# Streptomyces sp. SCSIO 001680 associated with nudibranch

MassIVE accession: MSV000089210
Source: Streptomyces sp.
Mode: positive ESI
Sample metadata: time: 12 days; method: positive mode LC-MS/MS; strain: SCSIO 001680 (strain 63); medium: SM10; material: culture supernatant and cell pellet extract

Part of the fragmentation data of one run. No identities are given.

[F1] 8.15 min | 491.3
- S (> 50 %): 116.1	376.3
- M (15–50 %): 491.3
- W (≤ 15 %): 70.2	209.2	293.2	302.2

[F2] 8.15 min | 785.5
- S (> 50 %): 302.2	410.3
- M (15–50 %): 378.3	408.3
- W (≤ 15 %): 230.2	270.2	361.2

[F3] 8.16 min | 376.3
- S (> 50 %): 376.3
- M (15–50 %): 292.2	302.2
- W (≤ 15 %): 126.1	191.2	209.2	218.2	275.2	343.2	358.3	376.5

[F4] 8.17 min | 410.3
- S (> 50 %): 302.2	378.3	410.3
- M (15–50 %): 228.2	260.2	270.2	408.3
- W (≤ 15 %): 175.1	200.2	230.2	232.2	238.1	242.2	246.2	286.2	336.2	361.2	390.3

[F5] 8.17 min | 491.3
- S (> 50 %): 116.1	376.3
- M (15–50 %): 491.3
- W (≤ 15 %): 119.2	293.2	302.2

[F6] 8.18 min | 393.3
- S (> 50 %): 376.3
- M (15–50 %): 302.2
- W (≤ 15 %): 209.2	292.2

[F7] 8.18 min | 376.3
- S (> 50 %): 376.3
- M (15–50 %): 292.2
- W (≤ 15 %): 125.1	191.2	209.2	210.2	218.2	275.2	302.2	343.2	358.3

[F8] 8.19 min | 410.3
- S (> 50 %): 302.2	378.3	408.3	410.3
- M (15–50 %): 175.1	228.2	260.2	270.2
- W (≤ 15 %): 80.1	120.2	238.1	242.2	246.2	252.1	336.2	361.2

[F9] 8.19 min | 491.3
- S (> 50 %): 116.1	376.3
- M (15–50 %): 491.3
- W (≤ 15 %): 119.2	302.2

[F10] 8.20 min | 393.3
- S (> 50 %): 376.3
- M (15–50 %): 302.2
- W (≤ 15 %): 209.2	292.2

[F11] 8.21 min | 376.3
- S (> 50 %): 376.3
- M (15–50 %): 209.2	292.2
- W (≤ 15 %): 125.1	191.2	210.2	218.2	275.2	302.2	343.2	358.3

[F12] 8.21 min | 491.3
- S (> 50 %): 116.1	376.3
- M (15–50 %): 491.3
- W (≤ 15 %): 209.2	293.2	302.2

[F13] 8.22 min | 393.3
- S (> 50 %): 376.3
- M (15–50 %): 302.2
- W (≤ 15 %): 209.2	292.2

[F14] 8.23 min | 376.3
- S (> 50 %): 376.3
- M (15–50 %): 292.2
- W (≤ 15 %): 125.1	191.2	209.2	210.2	218.2	275.2	302.2	343.2	358.3	376.5

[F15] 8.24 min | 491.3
- S (> 50 %): 116.1	376.3
- M (15–50 %): 491.3
- W (≤ 15 %): 209.2	292.2	302.2

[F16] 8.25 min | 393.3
- S (> 50 %): 376.3
- M (15–50 %): 302.2
- W (≤ 15 %): 209.2	292.2

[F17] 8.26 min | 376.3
- S (> 50 %): 376.3
- M (15–50 %): 209.2	292.2	302.2
- W (≤ 15 %): 125.1	191.2	210.2	218.2	275.2	293.2	303.2	343.2	358.3	376.5

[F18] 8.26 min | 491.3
- S (> 50 %): 116.1	376.3
- M (15–50 %): 491.3
- W (≤ 15 %): 209.2	293.2	302.2

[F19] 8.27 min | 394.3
- S (> 50 %): 376.3
- M (15–50 %): 302.2
- W (≤ 15 %): 207.6	216.7	292.2

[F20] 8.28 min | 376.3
- S (> 50 %): 376.3
- M (15–50 %): 209.2	292.2	302.2
- W (≤ 15 %): 125.1	191.2	210.2	218.2	275.2	293.2	303.2	343.2	358.3	376.5

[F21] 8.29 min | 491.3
- S (> 50 %): 116.1	376.3
- M (15–50 %): 491.3
- W (≤ 15 %): 209.2	292.2	302.2

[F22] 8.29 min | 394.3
- S (> 50 %): 376.3
- M (15–50 %): 302.2
- W (≤ 15 %): 209.2	292.2

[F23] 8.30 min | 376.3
- S (> 50 %): 376.3
- M (15–50 %): 292.2	302.2
- W (≤ 15 %): 125.1	191.2	209.2	218.2	275.2	358.3	374.4

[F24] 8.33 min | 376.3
- S (> 50 %): 376.3
- M (15–50 %): 209.2	292.2	302.2
- W (≤ 15 %): 125.1	218.2	275.2	374.4

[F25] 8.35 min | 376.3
- S (> 50 %): 376.3
- M (15–50 %): 209.2	292.2	302.2
- W (≤ 15 %): 125.1	218.2	275.2	358.3

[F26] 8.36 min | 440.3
- S (> 50 %): 422.3	440.3
- W (≤ 15 %): 159.1	172.1	232.1	330.2	366.2

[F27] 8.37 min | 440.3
- S (> 50 %): 422.3	440.3
- W (≤ 15 %): 93.1	159.1	172.1	186.1	232.1	268.2	288.2	296.2	320.2	330.2	338.2	366.2	380.2	394.3

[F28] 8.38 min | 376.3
- S (> 50 %): 376.3
- M (15–50 %): 292.2
- W (≤ 15 %): 125.1	209.2	218.2	275.2	302.2

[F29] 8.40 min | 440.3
- S (> 50 %): 422.3	440.3
- W (≤ 15 %): 159.1	172.1	186.1	228.2	238.1	288.2	296.2	302.2	320.2	330.2	348.2	366.2	380.2	394.3	408.2	438.3

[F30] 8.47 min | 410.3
- S (> 50 %): 410.3
- M (15–50 %): 238.1	408.3
- W (≤ 15 %): 120.2	132.1	161.1	162.1	175.1	177.1	189.2	226.1	230.2	239.1	253.2	378.3	392.3	395.3	410.6

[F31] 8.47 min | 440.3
- S (> 50 %): 230.2	408.3	440.3
- M (15–50 %): 188.2	226.2	260.2	300.2	332.2	376.3
- W (≤ 15 %): 106.1	120.2	147.1	198.2	228.2	256.2	258.2	268.2	438.2

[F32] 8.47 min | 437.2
- S (> 50 %): 437.2
- M (15–50 %): 230.2	300.2
- W (≤ 15 %): 120.2	188.2

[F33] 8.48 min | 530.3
- S (> 50 %): 116.1
- M (15–50 %): 119.2
- W (≤ 15 %): 70.2	135.1	196.2	415.2	530.4

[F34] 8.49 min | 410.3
- S (> 50 %): 410.3
- M (15–50 %): 238.1	408.3
- W (≤ 15 %): 120.2	161.1	162.1	175.1	177.1	189.2	226.1	230.2	239.1	253.2	334.2	376.3	392.3	395.3	410.6

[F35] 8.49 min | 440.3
- S (> 50 %): 230.2	408.3	440.3
- M (15–50 %): 188.2	226.2	300.2	332.2	376.3
- W (≤ 15 %): 80.1	94.1	120.2	198.2	228.2	256.2	258.2	260.2	268.2	334.2

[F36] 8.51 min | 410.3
- S (> 50 %): 410.3
- M (15–50 %): 238.1	408.3
- W (≤ 15 %): 120.2	132.1	161.1	162.1	177.1	189.2	226.1	230.2	239.1	253.2	334.2	376.3	392.3	395.3	410.6

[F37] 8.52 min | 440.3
- S (> 50 %): 230.2	408.3	440.3
- M (15–50 %): 188.2	226.2	300.2	332.2	376.3
- W (≤ 15 %): 80.1	94.1	106.1	120.2	144.1	147.1	198.2	260.2	268.2	334.2

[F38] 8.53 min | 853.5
- S (> 50 %): 408.3	410.3
- M (15–50 %): 437.2
- W (≤ 15 %): 161.1	230.2	376.3	391.2

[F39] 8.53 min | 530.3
- S (> 50 %): 116.1	119.2
- W (≤ 15 %): 70.2	133.1	196.2	415.2	512.4

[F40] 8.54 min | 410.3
- S (> 50 %): 410.3
- M (15–50 %): 238.1	408.3
- W (≤ 15 %): 120.2	121.2	161.1	162.1	177.1	189.2	226.1	230.2	239.1	253.2	376.3	392.3	393.3	395.3	410.6

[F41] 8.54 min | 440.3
- S (> 50 %): 230.2	408.3	440.3
- M (15–50 %): 188.2	226.2	300.2	332.2	376.3
- W (≤ 15 %): 80.1	94.1	120.2	134.2	147.1	179.1	228.2	256.2	260.2	268.2

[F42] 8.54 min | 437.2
- S (> 50 %): 437.2
- W (≤ 15 %): 188.2	230.2	260.2	300.2

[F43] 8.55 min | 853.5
- S (> 50 %): 408.3	410.3
- M (15–50 %): 437.2
- W (≤ 15 %): 161.1	230.2	376.3	391.2

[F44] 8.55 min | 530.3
- S (> 50 %): 116.1	119.2
- W (≤ 15 %): 70.2	91.1	107.2	133.1	263.2	397.2	415.2

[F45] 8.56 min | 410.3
- S (> 50 %): 410.3
- M (15–50 %): 238.1	408.3
- W (≤ 15 %): 120.2	161.1	162.1	175.1	177.1	189.2	226.1	230.2	239.1	253.2	334.2	376.3	392.3	395.3	410.6

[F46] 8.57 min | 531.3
- S (> 50 %): 119.2
- M (15–50 %): 116.1
- W (≤ 15 %): 70.2	91.1	107.2	133.1	135.1	263.2	415.2	531.3

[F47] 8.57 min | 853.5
- S (> 50 %): 408.3	410.3	437.2
- W (≤ 15 %): 161.1	230.2	376.3	391.2	440.3

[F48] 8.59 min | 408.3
- S (> 50 %): 408.3
- M (15–50 %): 120.2	161.1	230.2	238.1
- W (≤ 15 %): 132.1	177.1	189.2	190.2	231.2	239.1	253.2	334.2	359.2	366.2	376.3	391.2	395.3

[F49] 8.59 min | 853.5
- S (> 50 %): 408.3	410.3
- M (15–50 %): 437.2
- W (≤ 15 %): 161.1	230.2	376.3	391.3

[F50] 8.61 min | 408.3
- S (> 50 %): 408.3
- M (15–50 %): 120.2	161.1	177.1	230.2	238.1
- W (≤ 15 %): 132.1	189.2	231.2	232.2	239.1	253.2	334.2	359.2	366.2	376.3	391.2	395.3

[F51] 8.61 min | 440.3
- S (> 50 %): 230.2	408.3	440.3
- M (15–50 %): 188.2	260.2	300.2
- W (≤ 15 %): 80.1	106.1	120.2	147.1	226.2	256.2

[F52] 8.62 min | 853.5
- S (> 50 %): 408.3	410.3
- W (≤ 15 %): 161.1	230.2	359.2	376.3	391.2	437.2

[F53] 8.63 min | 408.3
- S (> 50 %): 408.3
- M (15–50 %): 120.2	161.1	230.2	238.1
- W (≤ 15 %): 80.1	177.1	189.2	228.2	231.2	232.2	270.2	302.2	334.2	359.2	376.3	378.3	391.2

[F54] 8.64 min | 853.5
- S (> 50 %): 408.3	410.3
- W (≤ 15 %): 161.1	230.2	302.2	376.3	378.3	391.3	437.2

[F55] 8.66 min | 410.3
- S (> 50 %): 410.3
- M (15–50 %): 228.2	230.2	302.2	408.3
- W (≤ 15 %): 120.2	161.1	177.1	190.2	231.2	232.2	238.1	239.1	260.2	270.2	303.2	378.3	392.3

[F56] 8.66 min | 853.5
- S (> 50 %): 408.3	410.3
- M (15–50 %): 230.2
- W (≤ 15 %): 161.1	302.2	376.3	378.3	391.2	437.2

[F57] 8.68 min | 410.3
- S (> 50 %): 410.3
- M (15–50 %): 228.2	230.2	302.2	378.3	408.3
- W (≤ 15 %): 120.2	161.1	177.1	190.2	200.2	231.2	232.2	238.1	260.2	270.2	303.2	361.2

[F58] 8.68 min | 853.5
- S (> 50 %): 408.3	410.3
- M (15–50 %): 230.2	437.2
- W (≤ 15 %): 161.1	302.2	376.3	378.3	391.3

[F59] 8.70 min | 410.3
- S (> 50 %): 410.3
- M (15–50 %): 228.2	230.2	302.2	378.3	408.3
- W (≤ 15 %): 120.2	161.1	190.2	200.2	231.2	232.2	238.1	260.2	270.2	303.2	361.2	379.3

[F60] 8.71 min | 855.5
- S (> 50 %): 408.3	410.3
- M (15–50 %): 230.2	302.2
- W (≤ 15 %): 161.1	270.2	376.3	378.3	391.2

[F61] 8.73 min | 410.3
- S (> 50 %): 302.2	410.3
- M (15–50 %): 228.2	230.2	270.2	378.3	408.3
- W (≤ 15 %): 120.2	161.1	190.2	200.2	229.2	231.2	232.2	260.2	303.2	361.2	379.3

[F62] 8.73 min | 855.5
- S (> 50 %): 410.3
- M (15–50 %): 230.2	302.2	408.3
- W (≤ 15 %): 161.1	270.2	378.3	391.3

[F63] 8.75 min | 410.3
- S (> 50 %): 302.2	410.3
- M (15–50 %): 228.2	230.2	260.2	270.2	378.3	408.3
- W (≤ 15 %): 80.1	120.2	190.2	200.2	229.2	231.2	232.2	303.2	361.2	379.3

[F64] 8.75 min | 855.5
- S (> 50 %): 410.3
- M (15–50 %): 230.2	302.2	378.3	408.3
- W (≤ 15 %): 161.1	270.2

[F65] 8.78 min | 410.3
- S (> 50 %): 302.2	410.3
- M (15–50 %): 228.2	230.2	260.2	270.2	378.3
- W (≤ 15 %): 80.1	190.2	200.2	229.2	231.2	232.2	286.2	303.2	361.2	379.3	408.3

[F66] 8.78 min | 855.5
- S (> 50 %): 410.3
- M (15–50 %): 230.2	302.2	378.3	408.3
- W (≤ 15 %): 270.2

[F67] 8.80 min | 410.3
- S (> 50 %): 302.2	410.3
- M (15–50 %): 228.2	230.2	260.2	270.2	378.3
- W (≤ 15 %): 80.1	190.2	200.2	229.2	231.2	232.2	286.2	303.2	361.2	379.3	408.3

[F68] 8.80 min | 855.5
- S (> 50 %): 410.3
- M (15–50 %): 230.2	302.2	378.3	408.3
- W (≤ 15 %): 270.2

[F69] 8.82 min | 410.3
- S (> 50 %): 302.2	410.3
- M (15–50 %): 228.2	230.2	260.2	270.2	378.3
- W (≤ 15 %): 80.1	190.2	200.2	229.2	231.2	232.2	286.2	303.2	361.2	379.3	408.3

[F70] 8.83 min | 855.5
- S (> 50 %): 410.3
- M (15–50 %): 230.2	302.2	378.3	408.3
- W (≤ 15 %): 270.2

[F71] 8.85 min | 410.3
- S (> 50 %): 302.2	410.3
- M (15–50 %): 228.2	230.2	260.2	270.2	378.3
- W (≤ 15 %): 80.1	190.2	200.2	229.2	231.2	232.2	286.2	303.2	336.2	361.2	379.3

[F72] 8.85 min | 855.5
- S (> 50 %): 410.3
- M (15–50 %): 230.2	302.2	378.3
- W (≤ 15 %): 270.2	361.2	408.3

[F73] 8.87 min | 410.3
- S (> 50 %): 302.2	410.3
- M (15–50 %): 228.2	230.2	260.2	270.2	378.3
- W (≤ 15 %): 80.1	190.2	200.2	229.2	231.2	232.2	286.2	303.2	336.2	361.2	379.3

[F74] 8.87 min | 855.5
- S (> 50 %): 410.3
- M (15–50 %): 230.2	302.2	378.3
- W (≤ 15 %): 270.2	408.3
